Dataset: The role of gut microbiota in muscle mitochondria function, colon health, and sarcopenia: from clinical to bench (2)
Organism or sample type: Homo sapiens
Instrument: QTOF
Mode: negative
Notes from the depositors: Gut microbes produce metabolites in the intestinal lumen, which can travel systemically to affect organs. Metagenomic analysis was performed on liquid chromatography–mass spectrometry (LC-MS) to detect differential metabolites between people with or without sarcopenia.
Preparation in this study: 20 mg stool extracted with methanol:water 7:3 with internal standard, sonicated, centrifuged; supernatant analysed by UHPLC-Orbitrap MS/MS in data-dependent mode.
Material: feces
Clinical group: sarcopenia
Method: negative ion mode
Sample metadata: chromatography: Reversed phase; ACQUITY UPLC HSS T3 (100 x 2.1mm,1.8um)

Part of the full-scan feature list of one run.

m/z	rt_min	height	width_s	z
572.183	7.61	9.0e2	21	-
98.957	7.61	4.7e2	29	-
509.194	7.61	4.5e2	11	-
376.295	7.61	2.7e2	3	-
496.301	7.62	7.3e2	4	-
243.790	7.62	5.3e2	52	-
451.299	7.62	3.6e2	3	-
281.248	7.62	3.1e2	5	-
178.834	7.63	4.2e2	16	-
896.492	7.64	1.7e3	3	1
216.880	7.64	1.3e3	9	-
172.884	7.64	6.9e2	12	-
227.202	7.64	6.1e2	3	-
899.464	7.64	4.5e2	3	-
537.228	7.64	3.6e2	3	-
573.179	7.65	5.2e2	5	-
141.868	7.65	4.9e2	4	-
554.105	7.65	4.6e2	5	-
553.205	7.65	4.2e2	4	-
136.868	7.65	4.0e2	3	-
222.829	7.65	3.0e2	4	-
199.902	7.65	2.9e2	2	-
657.169	7.66	1.4e3	3	1
550.109	7.66	1.2e3	5	1
801.526	7.66	1.1e3	3	1
571.177	7.66	1.1e3	4	-
161.914	7.66	9.4e2	5	-
170.888	7.66	9.4e2	8	-
475.246	7.66	6.4e2	12	-
143.868	7.66	6.3e2	25	-
499.308	7.66	4.1e2	6	-
1029.492	7.66	4.0e2	2	-
210.999	7.66	3.6e2	20	-
447.227	7.67	8.6e2	4	1
574.173	7.67	6.6e2	3	-
485.256	7.67	8.1e2	5	-
117.020	7.67	4.4e2	9	-
176.837	7.68	4.5e2	27	-
193.816	7.69	2.8e2	11	-
571.223	7.72	1.0e3	5	1
259.815	7.72	5.8e2	24	-
634.218	7.72	5.8e2	3	-
529.207	7.72	5.1e2	3	-
59.015	7.72	9.3e2	6	-
449.172	7.73	1.1e3	3	-
222.952	7.73	1.1e3	35	-
474.223	7.73	8.4e2	2	-
319.096	7.73	7.5e2	3	-
169.160	7.73	5.6e2	41	-
509.256	7.73	4.8e2	9	-
451.170	7.73	3.7e2	3	-
325.144	7.74	8.7e2	3	-
376.234	7.74	5.7e2	3	-
472.311	7.74	5.2e2	3	-
349.214	7.74	4.4e2	3	-
437.341	7.75	1.3e3	3	-
499.328	7.75	8.4e2	3	-
500.334	7.75	5.6e2	4	-
401.264	7.75	4.2e2	2	-
293.175	7.75	3.4e2	4	-
101.002	7.75	3.2e2	3	-
270.974	7.75	3.2e2	8	-
225.926	7.76	1.2e3	19	-
210.949	7.76	5.5e2	21	-
198.907	7.77	4.5e2	25	-
449.324	7.77	4.4e2	2	-
770.860	7.77	3.1e2	4	-
197.963	7.77	3.2e2	12	-
494.361	7.78	6.1e2	4	-
547.299	7.78	4.6e2	2	-
495.277	7.78	4.5e2	13	-
493.356	7.79	1.1e3	4	-
215.165	7.79	1.1e3	4	-
548.094	7.79	8.2e2	3	-
510.305	7.79	7.2e2	4	-
469.256	7.79	6.9e2	3	-
483.240	7.79	6.2e2	4	-
469.282	7.79	6.0e2	3	-
447.275	7.79	5.4e2	3	-
445.211	7.79	5.0e2	2	-
569.163	7.79	4.9e2	3	-
551.191	7.79	2.8e2	3	-
483.287	7.80	8.5e2	5	1
550.091	7.80	6.3e2	4	-
535.213	7.80	4.2e2	3	-
241.217	7.80	3.6e2	2	-
241.793	7.81	8.2e2	33	-
230.184	7.81	5.3e2	28	-
279.767	7.82	3.0e2	7	-
311.222	7.82	2.7e2	4	-
537.324	7.82	2.7e2	6	-
507.324	7.83	5.0e2	3	-
349.214	7.83	4.9e2	2	-
529.866	7.83	3.2e2	10	-
650.864	7.83	2.8e2	4	-
531.368	7.84	9.6e2	3	-
211.947	7.84	5.9e2	10	-
192.958	7.84	5.4e2	18	-
397.204	7.84	3.0e2	3	-
450.261	7.85	6.8e2	3	-
193.816	7.85	3.1e2	4	-
335.092	7.86	1.0e3	3	-
498.296	7.87	5.8e2	11	-
512.275	7.87	4.6e2	14	-
452.218	7.87	4.0e2	8	-
552.106	7.87	3.7e2	3	-
350.235	7.87	7.0e2	3	-
474.245	7.87	5.8e2	2	-
550.109	7.87	4.7e2	2	-
417.264	7.88	1.0e3	3	-
499.916	7.89	3.3e2	34	-
634.887	7.89	3.2e2	22	-
484.302	7.91	5.2e2	3	-
673.163	7.91	5.0e2	3	-
194.927	7.91	4.1e2	15	-
397.204	7.91	3.4e2	3	-
555.333	7.91	3.4e2	20	-
101.002	7.91	3.2e2	5	-
504.332	7.92	1.3e3	4	1
591.205	7.92	1.1e3	3	-
691.129	7.92	7.0e2	3	1
1009.464	7.92	6.9e2	2	1
593.202	7.92	4.5e2	3	-
669.220	7.92	4.4e2	2	-
227.165	7.92	1.2e3	32	-
555.228	7.92	6.0e2	3	1
515.303	7.93	1.4e3	6	1
493.140	7.93	5.6e2	2	-
511.188	7.93	4.9e2	10	-
605.229	7.93	3.9e2	2	-
117.020	7.93	3.8e2	19	-
475.212	7.94	1.1e3	5	1
929.449	7.94	3.7e2	3	-
907.466	7.94	2.7e2	2	-
201.025	7.95	6.5e2	34	-
408.250	7.95	4.7e2	2	-
553.155	7.95	4.5e2	4	-
553.316	7.95	2.7e2	6	-
403.280	7.96	5.4e2	3	-
551.197	7.96	5.1e2	3	-
513.215	7.97	4.7e2	2	-
576.212	7.97	6.0e2	3	-
387.252	7.97	3.0e2	2	-
892.498	7.98	9.0e2	3	1
241.217	7.99	1.3e3	7	-
523.238	7.99	1.1e3	6	-
894.512	7.99	6.4e2	6	-
536.229	7.99	4.3e2	5	-
520.263	7.99	3.3e2	4	-
446.140	8.00	1.7e3	3	1
877.529	8.00	1.2e3	5	1
527.146	8.00	1.1e3	3	-
218.082	8.00	7.3e2	3	-
500.913	8.00	2.6e2	5	-
500.126	8.01	1.4e3	3	1
578.142	8.01	4.0e2	3	-
463.305	8.01	3.7e2	3	-
458.248	8.02	2.9e2	4	-
524.241	8.03	2.8e2	4	-
364.938	8.04	4.4e2	59	-
145.864	8.04	3.3e2	6	-
496.219	8.05	4.2e2	5	-
552.306	8.05	3.9e2	4	-
245.895	8.06	1.4e3	40	-
183.175	8.06	4.8e2	31	-
98.956	8.06	3.3e2	4	-
102.924	8.06	3.1e2	3	-
146.966	8.07	1.1e3	43	-
244.199	8.07	3.2e2	5	-
197.906	8.08	1.1e3	38	-
199.902	8.08	4.2e2	34	-
315.127	8.08	3.4e2	7	-
255.196	8.08	3.3e2	5	-
211.946	8.09	6.7e2	5	-
210.949	8.09	6.4e2	7	-
507.330	8.09	4.1e2	2	-
241.181	8.10	6.3e2	27	-
194.927	8.10	2.7e2	3	-
427.261	8.11	7.4e2	3	-
495.367	8.11	6.7e2	3	-
195.933	8.11	6.4e2	8	-
471.322	8.11	4.1e2	2	-
451.305	8.11	1.4e3	3	1
467.246	8.13	1.0e3	7	-
315.253	8.14	8.5e2	3	-
496.219	8.14	6.1e2	4	-
490.352	8.14	5.9e2	3	-
501.256	8.14	5.0e2	3	-
536.229	8.15	7.6e2	3	-
899.510	8.15	6.8e2	3	1
511.271	8.15	3.7e2	11	-
495.278	8.15	3.1e2	4	-
520.263	8.16	5.8e2	4	-
468.249	8.16	4.5e2	2	-
196.038	8.16	4.5e2	3	-
500.913	8.16	3.0e2	4	-
178.834	8.16	3.2e2	15	-
211.000	8.16	3.0e2	10	-
770.860	8.16	3.0e2	9	-
325.144	8.17	6.6e2	3	-
578.179	8.17	2.6e2	4	-
592.209	8.18	5.2e2	2	-
159.939	8.18	2.9e2	13	-
602.226	8.19	6.3e2	2	-
529.212	8.19	6.1e2	3	-
281.248	8.19	5.3e2	35	-
768.861	8.19	3.6e2	36	-
403.281	8.19	3.2e2	2	-
740.368	8.20	5.2e2	3	-
713.348	8.20	4.8e2	3	-
117.020	8.20	3.3e2	4	-
141.017	8.21	8.2e2	34	-
634.888	8.21	4.4e2	14	-
737.393	8.21	3.9e2	2	-
514.142	8.22	8.6e2	2	-
210.949	8.22	4.7e2	3	-
198.906	8.22	3.4e2	4	-
429.231	8.22	2.7e2	4	-
185.154	8.23	1.5e3	19	-
225.926	8.23	1.1e3	5	-
540.223	8.23	9.7e2	7	-
592.158	8.23	5.5e2	3	-
446.139	8.23	5.2e2	2	-
101.003	8.23	4.5e2	14	-
211.946	8.23	4.3e2	3	-
555.171	8.23	3.8e2	4	-
257.212	8.23	2.6e2	8	-
477.228	8.24	1.4e3	9	1
556.186	8.24	3.7e2	3	-
473.286	8.26	7.2e2	2	-
449.243	8.26	1.4e3	5	1
531.201	8.26	4.4e2	4	-
884.515	8.26	4.1e2	3	-
197.962	8.26	3.5e2	13	-
511.233	8.26	3.5e2	4	-
218.876	8.27	1.1e3	5	-
552.124	8.27	1.0e3	5	-
554.122	8.27	9.9e2	5	1
516.146	8.27	7.3e2	7	-
518.146	8.27	3.8e2	4	-
553.314	8.27	2.8e2	4	-
575.190	8.29	4.9e2	4	-
145.865	8.29	4.3e2	10	-
539.244	8.29	3.7e2	3	-
821.530	8.30	5.8e2	2	-
552.306	8.30	3.6e2	10	-
573.194	8.31	1.0e3	4	-
493.292	8.31	6.9e2	8	-
143.868	8.31	4.2e2	5	-
505.277	8.31	3.5e2	4	-
216.854	8.31	6.3e2	6	-
576.195	8.31	2.7e2	2	-
850.607	8.32	6.9e2	3	-
851.611	8.32	6.0e2	2	-
803.541	8.32	5.8e2	2	-
212.911	8.33	2.6e2	5	-
896.663	8.34	8.0e2	2	1
534.266	8.35	1.2e3	3	-
435.330	8.35	1.1e3	4	-
895.658	8.35	8.3e2	2	-
535.264	8.35	7.7e2	3	-
521.313	8.36	1.7e3	4	1
845.521	8.36	9.9e2	4	1
534.302	8.36	7.1e2	3	-
914.569	8.36	4.4e2	3	-
827.617	8.36	4.1e2	2	-
597.177	8.36	3.9e2	3	-
826.611	8.36	3.7e2	2	-
496.290	8.36	2.9e2	3	-
315.253	8.36	7.3e2	3	-
171.139	8.36	5.9e2	4	-
503.261	8.36	5.4e2	3	-
498.324	8.36	5.3e2	2	-
378.247	8.36	4.4e2	2	-
495.302	8.36	4.1e2	2	-
432.310	8.36	3.8e2	3	-
329.175	8.37	8.9e2	3	-
392.171	8.37	8.3e2	3	-
474.245	8.37	5.4e2	4	-
494.294	8.37	4.7e2	6	-
550.109	8.37	3.5e2	3	-
476.265	8.39	3.6e2	5	-
495.366	8.40	4.7e2	2	-
162.839	8.41	1.6e3	52	-
495.277	8.41	4.8e2	19	-
160.842	8.41	1.7e3	35	-
243.790	8.41	3.4e2	8	-
555.333	8.42	3.1e2	13	-
185.154	8.43	1.7e3	14	-
219.845	8.43	4.9e2	17	-
201.025	8.44	5.5e2	18	-
170.887	8.44	4.7e2	42	-
195.932	8.44	3.7e2	13	-
219.977	8.45	1.7e3	18	-
209.949	8.45	1.6e3	15	-
511.271	8.45	5.7e2	6	-
101.925	8.45	3.7e2	19	-
211.000	8.45	3.3e2	4	-
383.326	8.45	2.9e2	3	-
255.821	8.46	4.0e2	15	-
281.248	8.46	3.2e2	7	-
257.819	8.46	4.0e2	16	-
284.931	8.46	3.4e2	11	-
159.939	8.47	3.3e2	18	-
627.211	8.48	7.8e2	3	-
433.331	8.48	5.4e2	9	-
59.015	8.48	4.4e2	19	-
905.578	8.48	4.3e2	3	-
487.300	8.48	3.9e2	2	-
613.142	8.49	1.3e3	3	1
512.320	8.49	8.8e2	4	-
549.193	8.49	6.8e2	3	-
422.267	8.49	6.6e2	4	-
642.330	8.49	4.2e2	2	-
197.190	8.49	3.5e2	11	-
485.302	8.50	7.6e2	4	-
513.324	8.50	6.0e2	8	-
270.974	8.50	2.8e2	7	-
244.199	8.51	3.7e2	15	-
511.307	8.51	2.8e2	4	-
464.277	8.52	8.6e2	3	-
650.865	8.52	3.5e2	29	-
160.935	8.52	3.3e2	13	-
241.180	8.53	1.2e3	12	-
222.952	8.53	8.7e2	17	-
197.963	8.53	3.8e2	10	-
567.363	8.54	5.5e2	3	-
504.368	8.55	1.5e3	4	-
192.958	8.55	3.8e2	14	-
143.868	8.55	3.1e2	10	-
210.999	8.55	3.0e2	3	-
141.017	8.56	6.2e2	17	-
164.836	8.56	5.5e2	47	-
201.802	8.56	4.7e2	29	-
172.884	8.57	3.5e2	15	-
221.842	8.58	2.6e2	4	-
479.244	8.59	6.8e2	4	-
499.308	8.59	5.2e2	13	-
650.865	8.60	3.1e2	5	-
460.282	8.60	5.7e2	2	-
553.313	8.60	4.2e2	7	-
500.912	8.60	2.7e2	4	-
538.351	8.62	7.8e2	3	1
515.204	8.62	4.0e2	4	-
284.931	8.62	3.0e2	8	-
516.305	8.63	2.7e2	2	-
509.256	8.65	4.7e2	3	-
481.261	8.65	1.7e3	3	1
514.335	8.65	7.2e2	3	-
513.323	8.65	5.1e2	2	-
60.988	8.65	3.1e2	17	-
467.246	8.66	1.6e3	3	-
555.333	8.66	4.1e2	7	-
484.131	8.67	7.1e2	2	-
511.149	8.68	6.6e2	3	-
930.511	8.68	5.5e2	4	1
255.232	8.69	1.2e3	4	-
550.243	8.69	3.0e2	2	-
537.254	8.70	6.8e2	5	-
210.999	8.70	2.9e2	3	-
509.135	8.70	5.4e2	2	-
953.475	8.72	1.4e3	3	1
533.200	8.72	8.9e2	3	-
611.215	8.72	6.1e2	3	-
114.949	8.72	3.8e2	22	-
497.223	8.73	1.3e3	3	1
597.147	8.73	1.1e3	3	1
459.248	8.73	4.9e2	9	-
557.176	8.73	4.0e2	13	-
535.196	8.73	3.8e2	2	-
513.203	8.74	3.0e2	10	-
949.452	8.75	3.5e2	7	-
204.970	8.75	2.7e2	3	-
554.344	8.76	6.0e2	4	-
234.819	8.76	3.3e2	18	-
172.883	8.76	3.1e2	5	-
556.180	8.77	9.9e2	16	-
950.576	8.77	8.3e2	3	1
307.204	8.78	9.1e2	3	-
557.318	8.78	3.6e2	3	-
983.990	8.79	3.8e2	121	-
101.925	8.79	3.4e2	15	-
541.226	8.80	6.7e2	20	-
241.793	8.80	4.1e2	6	-
239.067	8.81	9.5e2	5	-
267.196	8.81	3.7e2	2	-
197.190	8.81	3.6e2	15	-
478.230	8.82	8.4e2	16	-
577.153	8.84	3.9e2	13	-
500.912	8.85	3.1e2	12	-
612.892	8.85	3.0e2	4	-
222.952	8.87	6.2e2	33	-
201.025	8.87	3.7e2	7	-
595.163	8.87	3.4e2	10	-
525.166	8.89	7.8e2	3	-
562.205	8.89	3.3e2	5	-
295.228	8.90	6.9e2	3	-
943.699	8.91	3.5e2	2	-
211.000	8.91	2.8e2	3	-
507.322	8.92	1.3e3	5	1
